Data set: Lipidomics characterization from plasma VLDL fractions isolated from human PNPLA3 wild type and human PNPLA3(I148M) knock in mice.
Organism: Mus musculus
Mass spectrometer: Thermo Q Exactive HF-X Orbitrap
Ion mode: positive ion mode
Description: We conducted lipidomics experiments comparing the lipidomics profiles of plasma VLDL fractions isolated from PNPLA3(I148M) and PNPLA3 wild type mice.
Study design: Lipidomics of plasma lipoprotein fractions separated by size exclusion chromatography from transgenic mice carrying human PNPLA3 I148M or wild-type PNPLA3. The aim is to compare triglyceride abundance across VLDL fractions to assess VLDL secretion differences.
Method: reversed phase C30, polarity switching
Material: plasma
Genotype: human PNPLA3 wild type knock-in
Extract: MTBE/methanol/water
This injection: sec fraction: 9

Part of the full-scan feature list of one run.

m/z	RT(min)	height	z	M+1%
725.6879	20.23	1.9e5	-	-
221.1012	20.23	1.9e5	-	-
291.2538	20.23	1.8e5	-	-
577.5679	20.23	1.7e5	-	-
618.6381	20.23	1.7e5	-	-
745.7547	20.23	1.7e5	-	-
293.1969	20.23	1.5e5	-	-
494.4763	20.23	1.4e5	-	-
313.1982	20.25	2.3e5	-	-
323.1453	20.25	2.0e5	-	-
240.1705	20.25	1.8e5	-	-
311.1445	20.25	1.7e5	-	-
228.1455	20.25	1.6e5	-	-
230.1752	20.25	1.3e5	-	-
281.1722	20.25	1.1e5	-	-
409.3120	20.26	3.5e5	-	-
659.6045	20.26	2.4e5	-	-
345.1883	20.26	2.2e5	-	-
266.1475	20.26	1.8e5	-	-
690.6960	20.26	1.7e5	-	-
483.2720	20.26	1.7e5	-	-
408.3322	20.26	1.7e5	-	-
243.1815	20.26	1.6e5	-	-
281.2336	20.26	1.6e5	-	-
301.1263	20.26	1.6e5	-	-
261.1961	20.26	1.4e5	-	-
283.2128	20.28	2.4e5	-	-
372.2801	20.28	1.8e5	-	-
323.2189	20.28	1.8e5	-	-
311.2558	20.28	1.6e5	-	-
373.1831	20.28	1.6e5	-	-
1071.9399	20.28	1.5e5	-	-
392.2880	20.28	1.5e5	-	-
531.5255	20.28	1.4e5	-	-
927.7305	20.29	2.4e5	-	-
231.1200	20.29	2.2e5	-	-
406.2930	20.29	2.1e5	-	-
231.1350	20.29	2.1e5	-	-
210.1601	20.29	1.9e5	-	-
335.2189	20.29	1.6e5	-	-
440.3850	20.29	1.5e5	-	-
814.7150	20.31	2.0e5	-	-
321.2642	20.31	1.9e5	-	-
313.1619	20.31	1.9e5	-	-
469.3933	20.31	1.8e5	-	-
339.2138	20.31	1.8e5	-	-
891.6845	20.31	1.8e5	-	-
915.7766	20.31	1.7e5	-	-
257.1722	20.31	1.7e5	-	-
271.1763	20.31	1.5e5	-	-
258.1560	20.31	1.4e5	-	-
880.7176	20.32	4.2e5	1	65
786.6846	20.32	3.7e5	-	-
965.7935	20.32	3.5e5	-	-
254.1609	20.32	1.7e5	-	-
267.1568	20.32	1.6e5	-	-
313.1167	20.34	2.2e5	-	-
384.3472	20.34	2.0e5	-	-
320.2557	20.34	1.9e5	-	-
740.5785	20.34	1.8e5	-	-
606.6024	20.34	1.6e5	-	-
564.5362	20.35	1.6e5	-	-
430.3643	20.35	1.6e5	-	-
751.6329	20.37	1.9e5	-	-
496.3847	20.37	1.7e5	-	-
309.2033	20.38	2.0e5	-	-
207.1492	20.38	1.8e5	-	-
277.2020	20.38	1.6e5	-	-
222.1348	20.38	1.6e5	-	-
210.0850	20.38	1.3e5	-	-
297.1669	20.39	2.1e5	-	-
917.6993	20.39	1.9e5	-	-
407.3347	20.39	1.6e5	-	-
293.2698	20.41	2.1e5	-	-
323.1825	20.42	2.1e5	-	-
313.1619	20.42	2.0e5	-	-
311.1826	20.42	1.9e5	-	-
703.6897	20.42	1.6e5	-	-
267.1436	20.42	1.4e5	-	-
304.1213	20.42	1.3e5	-	-
337.1604	20.42	1.3e5	-	-
868.7393	20.44	3.3e5	1	88
676.6608	20.44	1.6e5	-	-
267.1568	20.45	1.6e5	-	-
293.2081	20.47	1.8e5	-	-
577.5679	20.47	1.8e5	-	-
365.1922	20.47	1.7e5	-	-
832.7387	20.48	2.9e5	1	64
308.2431	20.48	2.3e5	-	-
281.1596	20.48	2.0e5	-	-
967.7162	20.48	1.9e5	-	-
335.9782	20.48	1.4e5	-	-
951.8844	20.50	2.7e5	1	67
963.8130	20.50	2.3e5	-	-
313.9961	20.50	2.2e5	-	-
466.3764	20.50	1.8e5	-	-
406.2928	20.50	1.6e5	-	-
475.3935	20.50	1.5e5	-	-
283.0702	20.50	1.4e5	-	-
245.1360	20.50	1.3e5	-	-
941.7020	20.51	3.8e5	1	69
973.8025	20.51	3.1e5	1	68
255.0749	20.51	2.7e5	-	-
230.1874	20.51	2.4e5	-	-
908.7706	20.51	2.3e5	-	-
351.3298	20.51	2.0e5	-	-
891.6844	20.51	1.8e5	-	-
438.2275	20.51	1.7e5	-	-
230.1945	20.51	1.6e5	-	-
214.0896	20.51	1.5e5	-	-
230.4386	20.51	1.4e5	-	-
381.3403	20.51	1.3e5	-	-
592.5869	20.53	2.8e5	-	-
240.1452	20.53	2.3e5	-	-
249.1707	20.53	2.2e5	-	-
263.1492	20.53	2.0e5	-	-
477.4781	20.53	1.8e5	-	-
261.1962	20.53	1.8e5	-	-
261.2423	20.53	1.6e5	-	-
791.6896	20.53	1.5e5	-	-
972.8020	20.54	3.0e5	-	-
269.1971	20.54	2.6e5	-	-
726.6109	20.54	2.2e5	-	-
224.1499	20.54	1.7e5	-	-
806.7236	20.54	1.6e5	-	-
252.1809	20.54	1.5e5	-	-
323.2189	20.54	1.4e5	-	-
837.5909	20.54	1.2e5	-	-
251.1251	20.55	1.6e5	-	-
221.1011	20.55	1.5e5	-	-
331.2090	20.55	1.4e5	-	-
739.5723	20.57	3.4e5	-	-
293.2697	20.57	1.8e5	-	-
863.7102	20.57	1.6e5	-	-
278.1601	20.57	1.4e5	-	-
618.6378	20.58	1.9e5	-	-
496.3844	20.58	1.7e5	-	-
313.1980	20.58	1.6e5	-	-
341.1569	20.58	1.5e5	-	-
634.6334	20.58	1.3e5	-	-
267.1438	20.58	1.2e5	-	-
343.2454	20.60	1.6e5	-	-
294.9388	20.60	1.6e5	-	-
228.1457	20.60	1.5e5	-	-
751.6328	20.60	1.5e5	-	-
844.7391	20.61	4.1e5	1	72
337.1601	20.61	1.4e5	-	-
968.8836	20.63	1.8e5	-	-
265.1267	20.63	1.7e5	-	-
337.2343	20.66	2.2e5	-	-
272.9697	20.66	2.0e5	-	-
744.6748	20.67	2.1e5	-	-
766.7182	20.67	1.9e5	-	-
311.2558	20.67	1.7e5	-	-
644.4947	20.67	1.6e5	-	-
257.1144	20.67	1.5e5	-	-
241.0956	20.69	2.6e5	-	-
917.7001	20.69	2.2e5	-	-
224.1879	20.69	1.5e5	-	-
794.7216	20.70	4.3e5	1	68
908.7708	20.70	3.7e5	1	75
953.7569	20.70	2.3e5	-	-
918.7032	20.70	2.1e5	-	-
676.6607	20.70	1.6e5	-	-
374.3027	20.71	3.9e5	-	-
344.1761	20.71	3.4e5	-	-
746.6608	20.71	3.2e5	-	-
255.1449	20.71	2.1e5	-	-
279.1440	20.71	1.8e5	-	-
281.1597	20.71	1.7e5	-	-
282.1174	20.71	1.7e5	-	-
420.3318	20.71	1.6e5	-	-
761.6711	20.73	2.7e5	-	-
201.1597	20.73	2.7e5	-	-
293.2697	20.73	2.5e5	-	-
248.1868	20.73	2.0e5	-	-
408.3319	20.73	1.7e5	-	-
365.1924	20.73	1.6e5	-	-
267.1567	20.73	1.5e5	-	-
222.1349	20.73	1.4e5	-	-
237.1334	20.74	2.5e5	-	-
414.2695	20.74	1.7e5	-	-
510.4039	20.76	2.2e5	-	-
283.1873	20.76	2.0e5	-	-
313.1618	20.76	1.9e5	-	-
765.7200	20.76	1.9e5	-	-
719.6500	20.76	1.7e5	-	-
369.3482	20.76	1.6e5	-	-
393.3202	20.77	4.1e5	-	-
867.6842	20.77	3.9e5	-	-
268.1021	20.77	2.6e5	-	-
266.1727	20.77	2.6e5	-	-
268.1761	20.77	2.5e5	-	-
211.6841	20.77	2.3e5	-	-
605.5998	20.77	2.0e5	-	-
891.7757	20.77	1.9e5	-	-
384.3472	20.77	1.9e5	-	-
373.1831	20.77	1.8e5	-	-
252.1810	20.77	1.7e5	-	-
265.0034	20.77	1.6e5	-	-
